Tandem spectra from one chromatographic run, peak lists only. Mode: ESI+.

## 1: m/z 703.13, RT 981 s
344.3107 [149], 345.3118 [164], 362.2534 [999], 363.2419 [974], 684.4153 [13]

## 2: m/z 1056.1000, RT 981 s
454.2278 [71], 607.7326 [81], 618.8291 [47], 653.7233 [51], 694.3394 [87],
716.3703 [157], 717.1850 [214], 728.8195 [128], 739.4846 [52], 740.3474 [91],
757.4006 [146], 805.2955 [68], 813.6763 [148], 821.4207 [104], 827.4875 [59],
853.5398 [43], 865.3250 [174], 880.5486 [76], 881.5410 [73], 887.5035 [46],
897.6398 [85], 923.4889 [59], 924.7755 [96], 936.2866 [146], 943.7500 [107],
950.9884 [71], 955.6403 [215], 956.7046 [88], 973.6427 [122], 984.7811 [56],
1011.7097 [124], 1012.3640 [66], 1023.4933 [999], 1024.4352 [571], 1037.8677 [92],
1038.5444 [75]

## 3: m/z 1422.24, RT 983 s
825.1895 [512], 896.0389 [460], 898.6305 [999], 922.3202 [86], 935.8098 [226],
947.6797 [150], 970.0015 [34], 971.8586 [408], 1044.0273 [179], 1046.0969 [183],
1120.2520 [112], 1206.5126 [385], 1240.6589 [157], 1257.9801 [47], 1287.7986 [197],
1308.2938 [182], 1403.4172 [92], 1405.7875 [127]

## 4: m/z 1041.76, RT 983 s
496.6718 [47], 569.2639 [33], 577.4980 [47], 604.4352 [26], 609.0847 [48],
621.7766 [25], 622.5093 [43], 624.5101 [28], 653.2745 [85], 654.2521 [46],
656.4191 [28], 664.4254 [51], 693.0493 [26], 739.4839 [46], 757.5435 [81],
758.5480 [89], 821.5542 [41], 853.6024 [150], 854.5392 [149], 880.4442 [37],
881.6366 [140], 910.0750 [41], 923.4811 [209], 924.2209 [32], 938.4247 [26],
951.6698 [46], 952.5665 [98], 955.6246 [780], 956.6178 [342], 983.6125 [922],
984.6162 [160], 998.3702 [79], 1009.5795 [999], 1010.6200 [536], 1022.8448 [23],
1023.8683 [23]

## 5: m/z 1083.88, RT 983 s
441.4330 [82], 546.6038 [86], 607.1272 [205], 735.4294 [49], 745.5852 [302],
796.1010 [284], 808.4623 [285], 815.7557 [387], 906.2227 [163], 914.1090 [268],
954.3567 [397], 955.3337 [418], 961.8947 [233], 978.0178 [115], 983.2422 [999],
1040.7488 [227], 1044.4833 [307], 1057.4142 [632], 1064.9275 [155], 1065.5360 [462],
1066.5677 [285]

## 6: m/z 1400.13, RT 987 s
575.4569 [188], 718.5315 [52], 794.1262 [470], 844.8411 [601], 930.7758 [425],
1030.1023 [326], 1037.9176 [552], 1038.9348 [870], 1053.5891 [407], 1059.5413 [629],
1122.6149 [75], 1154.7291 [92], 1176.3352 [232], 1206.4274 [233], 1228.1758 [258],
1230.9780 [196], 1330.9407 [344], 1349.9901 [999], 1363.4154 [502], 1371.2150 [50],
1381.7067 [237]

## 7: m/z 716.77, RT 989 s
324.9528 [14], 377.1634 [18], 381.2130 [44], 397.7781 [11], 398.4541 [20],
475.3524 [13], 492.9340 [82], 513.0757 [13], 531.2864 [379], 547.5844 [40],
548.5980 [57], 549.3543 [658], 681.3849 [80], 698.4141 [71], 699.3361 [999],
700.1720 [11]

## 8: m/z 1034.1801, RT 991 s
505.4208 [677], 688.5638 [496], 707.7285 [55], 770.0801 [171], 839.0924 [640],
840.2587 [142], 886.8190 [831], 936.5432 [579], 949.2438 [999], 971.9666 [774],
1002.1858 [123], 1016.7454 [225]

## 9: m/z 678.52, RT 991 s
239.0108 [28], 296.2536 [34], 339.3814 [140], 370.3783 [46], 380.3472 [187],
401.3358 [72], 402.2257 [49], 416.3965 [45], 437.2056 [166], 463.4038 [29],
468.4073 [297], 477.7014 [175], 495.1760 [29], 503.5978 [143], 516.5540 [204],
531.1490 [185], 543.1715 [473], 554.3416 [258], 562.4738 [318], 578.6016 [120],
601.3546 [356], 603.5695 [274], 607.2233 [77], 616.8948 [223], 617.8361 [161],
622.4640 [213], 629.1782 [215], 633.9020 [162], 642.3621 [250], 645.6329 [287],
646.3051 [38], 647.8235 [161], 659.5773 [999], 660.5051 [408], 662.0793 [28],
662.6867 [111]

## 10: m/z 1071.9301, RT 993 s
392.0692 [83], 399.4416 [147], 434.4715 [619], 524.1667 [263], 649.2401 [484],
709.3888 [999], 714.9615 [694], 719.5403 [246], 732.6223 [311], 813.1040 [258],
839.2723 [397], 848.3896 [101], 849.3040 [148], 898.6989 [209], 953.6105 [163],
968.6178 [185], 970.5182 [236], 1026.5874 [53], 1027.4700 [557], 1035.3508 [299],
1042.9520 [151]

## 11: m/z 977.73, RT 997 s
592.4895 [88], 637.5175 [80], 640.3538 [98], 697.4387 [85], 735.5389 [133],
761.5360 [108], 768.5726 [140], 808.5642 [368], 809.6194 [115], 823.6115 [90],
824.5648 [298], 825.6360 [150], 834.4907 [147], 836.6373 [82], 845.7903 [157],
846.6200 [260], 847.4905 [111], 850.5967 [274], 851.6509 [84], 861.5380 [73],
862.6797 [70], 863.7383 [73], 864.7396 [69], 876.5159 [239], 877.6290 [122],
878.5969 [136], 879.5836 [95], 891.5717 [580], 892.5626 [474], 907.5431 [202],
931.6753 [66], 933.6824 [100], 949.6210 [785], 950.7346 [438], 959.6090 [999],
960.6346 [430]

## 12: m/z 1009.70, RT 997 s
742.5436 [102], 765.7540 [78], 792.2961 [116], 799.5082 [88], 839.5530 [122],
854.5171 [104], 855.5247 [242], 865.3613 [78], 876.5619 [123], 877.5319 [195],
878.4840 [111], 880.5975 [115], 881.5203 [215], 882.4856 [119], 894.5470 [102],
895.7072 [84], 907.5579 [196], 908.5137 [108], 909.5519 [114], 921.7382 [95],
922.6331 [597], 923.5792 [345], 924.6823 [103], 936.5131 [82], 937.6039 [94],
938.4962 [162], 939.5457 [107], 964.5497 [79], 965.6604 [116], 979.9896 [114],
980.6376 [999], 981.6521 [472], 982.6603 [99], 990.6108 [630], 991.6173 [263],
992.7358 [99]

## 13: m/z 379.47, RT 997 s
131.1133 [584], 148.9006 [114], 214.1741 [36], 222.9097 [23], 226.1265 [94],
239.1707 [51], 251.2926 [26], 281.1246 [72], 296.2980 [61], 297.2607 [148],
305.7234 [999], 308.2339 [329], 332.8389 [39], 334.1232 [82], 336.2599 [14],
338.1697 [55], 341.1524 [97], 344.3753 [183], 347.2729 [166], 351.7094 [39],
357.9069 [169], 361.2263 [492], 362.4067 [185]

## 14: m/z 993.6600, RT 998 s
556.5504 [239], 593.5292 [614], 594.5723 [154], 616.5067 [225], 623.4850 [999],
624.4675 [241], 639.5065 [210], 659.4111 [202], 679.4409 [375], 691.4818 [215],
709.5341 [768], 710.5929 [351], 765.5603 [477], 782.5090 [224], 783.4984 [133],
823.5333 [238], 840.5826 [340], 841.6492 [135], 850.5240 [284], 851.5837 [141],
862.5294 [167], 865.9563 [270], 866.6241 [747], 867.5304 [325], 877.5354 [125],
880.5271 [156], 894.4890 [174], 906.7881 [128], 907.5859 [534], 908.5973 [304],
923.6696 [137], 964.9550 [124], 965.6298 [801], 966.7349 [343], 975.5282 [837],
976.6000 [357]

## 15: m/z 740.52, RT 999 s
308.1865 [13], 399.9954 [10], 455.3609 [33], 480.4771 [46], 481.3039 [17],
515.0715 [28], 571.2917 [16], 576.3820 [13], 594.5245 [999], 595.4822 [274],
608.4781 [34], 626.4740 [616], 627.4807 [191], 636.5168 [14], 722.4821 [11]

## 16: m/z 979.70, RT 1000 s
736.5156 [75], 762.4962 [98], 769.5906 [77], 808.6996 [88], 809.6692 [263],
810.5793 [91], 824.6002 [137], 825.5879 [278], 826.6248 [92], 835.6399 [108],
837.5277 [93], 846.7495 [182], 847.6161 [227], 848.6069 [79], 850.8170 [80],
851.6259 [191], 852.5040 [98], 862.5947 [97], 864.5868 [72], 865.7115 [71],
877.5264 [210], 878.6622 [73], 879.4788 [119], 891.5948 [70], 892.5819 [539],
893.5793 [326], 894.5286 [81], 908.5549 [162], 909.5905 [73], 934.6821 [84],
949.9686 [89], 950.6570 [795], 951.7278 [286], 960.6024 [999], 961.6135 [303],
962.5790 [71]

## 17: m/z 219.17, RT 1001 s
83.0185 [16], 88.8811 [522], 100.8895 [92], 106.9979 [142], 145.0293 [999],
162.9532 [632], 176.9936 [14], 190.8958 [16], 201.2190 [31], 203.2519 [22],
204.1340 [22]

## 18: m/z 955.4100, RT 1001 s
281.2002 [91], 497.1158 [210], 497.9688 [46], 540.2118 [38], 580.3514 [62],
581.5511 [62], 592.2827 [321], 620.6848 [42], 638.0137 [75], 648.0118 [44],
649.1927 [57], 649.8130 [33], 653.3005 [57], 666.3618 [59], 667.5016 [101],
711.0688 [44], 729.4813 [101], 739.4017 [47], 775.5782 [159], 776.5770 [68],
780.8794 [34], 793.5511 [123], 796.5323 [35], 813.4070 [163], 814.3378 [875],
828.3468 [38], 842.0258 [40], 842.6598 [61], 868.5752 [262], 869.7318 [102],
880.2618 [82], 896.6747 [122], 897.6356 [98], 911.4565 [199], 936.4358 [44],
937.5599 [999]

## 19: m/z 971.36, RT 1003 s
281.2330 [64], 361.9529 [51], 423.2161 [41], 483.1101 [60], 517.2197 [53],
521.3197 [52], 535.6369 [85], 540.4384 [56], 592.1223 [40], 635.5569 [65],
646.5912 [94], 653.2863 [111], 658.5827 [57], 660.1895 [45], 673.6361 [71],
674.3640 [133], 703.9719 [54], 705.4482 [53], 763.8951 [39], 780.4166 [44],
800.5995 [40], 806.5801 [45], 815.5277 [198], 824.3749 [69], 836.6329 [63],
839.8026 [90], 840.4895 [73], 844.5627 [250], 858.3837 [56], 927.0497 [101],
939.1234 [43], 943.1360 [208], 943.7906 [136], 952.4020 [210], 953.0165 [202],
953.6917 [999]

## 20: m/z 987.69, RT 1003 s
281.3062 [42], 333.0528 [26], 418.1347 [84], 419.0916 [85], 483.0862 [39],
497.3445 [32], 498.3510 [42], 541.5010 [27], 549.1580 [38], 550.1681 [57],
578.2614 [119], 579.2189 [128], 636.5398 [33], 653.3224 [100], 654.2716 [267],
655.2931 [45], 668.5294 [36], 689.3450 [28], 760.2601 [27], 769.4531 [33],
770.2822 [62], 816.4506 [54], 829.4333 [34], 830.3040 [64], 831.3759 [85],
845.4410 [106], 858.5837 [31], 859.4233 [69], 873.2543 [121], 874.4532 [30],
887.4177 [33], 942.4110 [83], 958.3370 [173], 959.4437 [51], 968.5547 [999],
969.6555 [383]

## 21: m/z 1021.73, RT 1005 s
621.5479 [13], 805.3914 [10], 810.4528 [15], 812.5590 [11], 868.4282 [10],
890.5728 [22], 894.2249 [12], 920.6980 [10], 934.9359 [11], 935.6359 [33],
936.4725 [23], 957.5673 [100], 958.5292 [46], 963.7129 [29], 989.5743 [999],
990.6218 [449], 993.4803 [22], 1004.7343 [11]

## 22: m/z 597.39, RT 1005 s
400.2467 [10], 465.4787 [10], 494.3644 [22], 509.3198 [37], 510.5350 [17],
535.4664 [13], 537.6171 [70], 538.4382 [355], 539.3947 [122], 551.3672 [97],
553.4226 [999], 554.4381 [310], 578.4734 [16], 579.4421 [78], 580.3685 [13]

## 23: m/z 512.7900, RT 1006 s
274.2011 [246], 339.0305 [37], 391.2368 [126], 392.0648 [56], 393.1442 [62],
399.2755 [33], 404.3963 [208], 405.8846 [32], 407.2120 [58], 420.2933 [92],
433.1888 [69], 437.8765 [123], 438.8088 [40], 446.3210 [47], 446.9303 [539],
448.0027 [102], 448.8904 [294], 449.9905 [37], 455.9409 [41], 461.7312 [42],
462.3667 [78], 463.2683 [43], 463.9756 [83], 469.4205 [68], 470.4982 [46],
477.1633 [43], 477.8456 [84], 484.4507 [57], 490.5551 [37], 494.4344 [70],
495.3326 [47], 498.2002 [109], 499.0829 [144], 503.3937 [999], 504.0964 [413],
505.0025 [87]

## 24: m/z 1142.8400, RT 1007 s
779.4119 [36], 800.4694 [75], 801.5684 [69], 897.6539 [44], 900.4226 [32],
937.7572 [32], 955.7112 [29], 963.9349 [59], 997.5773 [46], 1005.9779 [30],
1006.6094 [31], 1008.9524 [27], 1010.8132 [69], 1011.4136 [84], 1018.8346 [37],
1024.4583 [71], 1028.1451 [60], 1028.7802 [61], 1034.6953 [31], 1040.4215 [32],
1043.7404 [83], 1071.5387 [37], 1079.7329 [72], 1096.6639 [94], 1097.6161 [56],
1098.5856 [999], 1099.6218 [532], 1108.2839 [94], 1109.2953 [73], 1112.8455 [67],
1114.5574 [388], 1115.5930 [156], 1123.2548 [28], 1124.3856 [340], 1125.5096 [193],
1133.3035 [28]

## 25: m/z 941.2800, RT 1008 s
505.1926 [75], 540.2914 [43], 568.5751 [50], 601.2874 [458], 635.5601 [38],
644.3392 [50], 653.1368 [76], 657.5992 [57], 658.5812 [97], 681.9839 [35],
697.5482 [32], 707.3810 [33], 710.7017 [127], 729.2874 [45], 734.3912 [37],
752.5772 [63], 753.7162 [38], 771.3394 [89], 780.3950 [86], 785.4949 [270],
794.2964 [289], 795.4476 [234], 800.3929 [35], 810.2592 [46], 810.9952 [38],
813.8042 [46], 814.4835 [143], 824.6826 [85], 828.6305 [42], 840.4818 [151],
841.5432 [89], 842.2065 [47], 854.8795 [50], 898.6407 [56], 913.4797 [352],
923.5348 [999]

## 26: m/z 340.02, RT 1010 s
111.9528 [31], 113.9137 [378], 115.0119 [127], 115.9801 [127], 120.0866 [35],
131.0937 [38], 142.9503 [205], 148.8997 [37], 166.9870 [29], 180.2101 [88],
183.9776 [33], 189.8506 [67], 199.9237 [121], 205.1835 [37], 209.1128 [75],
215.2687 [82], 217.0881 [33], 229.2118 [373], 238.2174 [41], 241.0703 [88],
242.1109 [67], 247.2157 [66], 251.1933 [42], 254.0655 [32], 257.1010 [71],
269.0205 [89], 270.0845 [35], 287.0240 [47], 293.0543 [54], 294.1326 [131],
304.3553 [35], 311.3575 [47], 321.3436 [914], 322.3604 [999], 324.2026 [81],
325.3604 [155]

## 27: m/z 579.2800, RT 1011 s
231.0499 [27], 249.0244 [30], 324.2087 [19], 341.1495 [104], 353.3088 [999],
481.4934 [23], 487.1468 [11], 506.1832 [23], 519.4286 [14], 524.7058 [12],
547.4775 [20], 560.6298 [89], 561.2716 [453], 571.1237 [17]

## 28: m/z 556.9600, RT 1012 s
205.2217 [99], 205.8589 [81], 212.8892 [115], 264.2761 [71], 312.1413 [111],
327.2643 [107], 336.3521 [70], 343.1199 [68], 349.9851 [70], 353.4376 [110],
354.1331 [63], 372.3567 [158], 382.2452 [277], 384.1987 [148], 419.2541 [130],
421.8641 [101], 426.2889 [70], 429.3283 [305], 453.9072 [57], 457.4086 [86],
459.1941 [62], 466.3259 [107], 477.5035 [68], 483.6602 [294], 497.2365 [70],
499.3924 [75], 501.9200 [129], 513.7203 [170], 515.3459 [78], 520.3627 [205],
521.5161 [190], 525.4974 [177], 526.6372 [114], 527.4994 [64], 538.4906 [999],
539.4441 [420]

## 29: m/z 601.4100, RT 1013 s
189.0849 [22], 198.9825 [120], 210.8402 [34], 229.0469 [35], 241.2016 [34],
245.1216 [36], 253.0062 [103], 270.9600 [999], 271.8401 [99], 289.0204 [35],
311.3755 [12], 345.0289 [565], 346.0745 [28], 363.0923 [14], 421.0252 [12],
432.3806 [30], 448.4565 [14], 474.7371 [14], 482.6741 [11], 497.4984 [14],
509.2659 [793], 510.3194 [245], 520.7670 [14], 521.4000 [25], 530.3510 [42],
556.4610 [14], 563.5725 [14], 565.3174 [51], 569.4038 [18], 575.5537 [12],
582.5514 [64], 583.3707 [105], 591.3588 [13]

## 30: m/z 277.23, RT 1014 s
80.9314 [56], 93.0105 [223], 94.9847 [150], 106.9538 [225], 109.0092 [87],
119.0428 [79], 121.0666 [386], 123.0229 [61], 131.0403 [58], 133.0018 [93],
134.9941 [999], 145.0961 [73], 147.0882 [154], 149.1307 [962], 159.1331 [109],
161.1476 [138], 163.1313 [452], 167.0346 [91], 171.1243 [88], 173.0976 [93],
175.0585 [149], 177.1490 [159], 181.1377 [150], 185.1532 [82], 189.1580 [61],
193.1449 [88], 195.1443 [287], 199.0447 [64], 203.1757 [56], 207.0647 [203],
217.1440 [93], 221.1322 [319], 231.2332 [137], 235.2106 [216], 241.2407 [452],
259.2364 [563]

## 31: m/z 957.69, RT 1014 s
388.0548 [97], 389.2479 [64], 497.2185 [64], 498.2542 [48], 499.3527 [45],
525.5353 [41], 540.2318 [42], 541.2574 [47], 569.2533 [58], 578.2210 [67],
579.2988 [216], 580.3575 [78], 636.5925 [51], 653.3369 [218], 654.4153 [354],
655.2560 [88], 659.4532 [44], 667.2164 [58], 740.6638 [127], 787.5089 [53],
788.6050 [50], 800.3916 [72], 801.3495 [59], 815.4437 [66], 816.3668 [56],
829.8412 [46], 830.4631 [82], 843.4316 [108], 844.5099 [128], 857.2280 [66],
881.2096 [42], 913.3882 [108], 928.4999 [90], 929.3438 [100], 938.5028 [937],
939.6881 [999]

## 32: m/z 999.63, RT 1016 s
543.4036 [11], 610.4441 [82], 611.4254 [23], 634.4814 [30], 662.3584 [23],
678.3901 [22], 696.5719 [27], 697.4972 [19], 702.3588 [18], 714.4474 [45],
715.6791 [15], 810.5780 [204], 811.6136 [83], 827.6285 [16], 828.3971 [11],
837.4792 [131], 838.4530 [62], 839.6260 [13], 886.5045 [11], 912.6169 [999],
913.6066 [418], 914.6764 [75], 922.3932 [36], 923.5205 [24], 940.5372 [535],
941.5959 [279], 942.7903 [47], 980.6000 [31], 981.5450 [40]

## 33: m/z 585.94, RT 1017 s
305.2537 [17], 330.0807 [16], 341.2671 [22], 358.1548 [11], 366.3738 [14],
400.4485 [18], 411.1178 [14], 448.8295 [14], 450.1866 [17], 484.0655 [18],
494.4977 [12], 502.4020 [26], 505.2042 [17], 510.4574 [25], 514.2157 [999],
515.1398 [56], 540.6520 [43], 541.5344 [143], 542.3454 [107], 547.3624 [23],
548.7753 [29], 550.7988 [17], 554.4858 [11], 567.3365 [110], 569.0948 [28],
572.8249 [45], 578.1836 [11]

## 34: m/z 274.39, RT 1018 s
82.9217 [999], 84.8736 [980], 96.9304 [256], 104.9766 [101], 109.1490 [44],
152.8052 [127], 161.0289 [60], 168.1313 [503], 175.1798 [445], 189.2268 [106],
207.2303 [41], 216.0972 [352], 217.2414 [387], 218.2627 [188], 229.0746 [81],
256.1889 [199], 257.1661 [107], 266.1673 [156]

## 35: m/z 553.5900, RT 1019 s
183.0809 [55], 185.0942 [60], 227.2577 [37], 299.2395 [38], 305.3350 [45],
329.3961 [51], 331.2883 [60], 355.2468 [60], 369.2862 [121], 379.3166 [50],
383.3216 [84], 391.3486 [52], 393.2543 [62], 397.4865 [97], 405.2280 [56],
411.4456 [54], 419.1982 [55], 421.3074 [47], 429.4517 [58], 433.3372 [43],
445.5274 [45], 447.4430 [143], 461.3861 [50], 462.8825 [35], 465.3417 [43],
469.4502 [39], 471.3490 [53], 479.3102 [39], 483.4374 [100], 499.4845 [150],
507.0324 [38], 517.4106 [804], 518.5092 [45], 525.5605 [44], 535.3926 [999],
536.4308 [114]

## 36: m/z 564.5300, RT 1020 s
308.1419 [148], 309.3516 [14], 324.3192 [38], 378.2719 [35], 380.2642 [508],
381.3320 [70], 474.2666 [17], 475.4392 [10], 492.3081 [999], 493.3547 [272],
528.4156 [13], 546.3370 [235], 547.4888 [40]

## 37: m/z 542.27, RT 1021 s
296.0302 [27], 299.1861 [46], 300.1602 [30], 302.2886 [355], 310.2819 [50],
364.9839 [45], 368.2871 [41], 372.7600 [31], 374.1261 [36], 384.2137 [46],
386.1694 [195], 390.3592 [66], 411.2006 [62], 414.4088 [80], 428.4915 [71],
433.8473 [41], 450.4341 [45], 470.3601 [151], 471.1317 [65], 477.0175 [42],
483.3519 [92], 492.3898 [37], 494.2992 [28], 496.2753 [38], 499.5327 [62],
506.0234 [310], 506.8203 [61], 510.1088 [28], 511.4114 [60], 513.0969 [71],
522.8245 [57], 523.6049 [131], 524.3077 [999], 525.3955 [72], 526.1982 [130],
533.4420 [33]

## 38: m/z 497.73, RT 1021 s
244.2279 [351], 312.3477 [372], 346.4021 [55], 361.9231 [83], 364.3731 [72],
366.3398 [84], 373.1130 [66], 383.1519 [87], 389.2978 [347], 390.1446 [94],
392.3137 [60], 403.9738 [66], 417.7682 [78], 418.4289 [53], 420.7156 [65],
426.0713 [74], 427.9009 [55], 431.7749 [510], 433.6974 [569], 434.3141 [360],
435.0602 [61], 438.7317 [180], 439.4670 [79], 440.3410 [82], 446.9525 [65],
447.8641 [77], 449.2370 [114], 454.9464 [70], 462.3299 [136], 463.0008 [66],
469.4653 [73], 475.5544 [71], 483.6665 [115], 484.5900 [67], 488.4465 [999],
489.1376 [346]

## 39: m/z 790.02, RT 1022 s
277.2520 [249], 412.1743 [651], 451.4152 [476], 495.1355 [770], 502.9921 [305],
516.3483 [511], 529.6495 [510], 541.1469 [554], 577.4348 [352], 582.3866 [495],
583.4723 [281], 586.2673 [402], 595.3229 [277], 598.3148 [487], 602.0747 [726],
615.6602 [500], 629.5802 [330], 642.1271 [353], 646.4454 [351], 652.9918 [661],
664.5375 [261], 675.3862 [353], 676.3652 [389], 677.4052 [841], 690.1067 [819],
703.0470 [828], 714.5171 [254], 726.9901 [367], 728.6803 [541], 732.3694 [566],
739.0160 [274], 745.1383 [429], 753.2236 [303], 758.0229 [446], 771.1121 [358],
772.6418 [999]

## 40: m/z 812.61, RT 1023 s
408.2550 [24], 566.4215 [39], 567.5437 [18], 666.4272 [999], 667.5785 [300],
712.4661 [334], 713.5663 [92], 794.3521 [13]

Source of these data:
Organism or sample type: Okeania plumata
Instrument: LTQ Advantage Max spectrometer
Study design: Cyanobacterial samples of Okeania plumata analysed by LC-MS/MS for molecular networking on GNPS. The runs appear to be separate collections or isolates with no designed treatment comparison.
Material: cyanobacteria
Method: LTQ Advantage Max
Study: Cyanobacteria, Okeania plumata
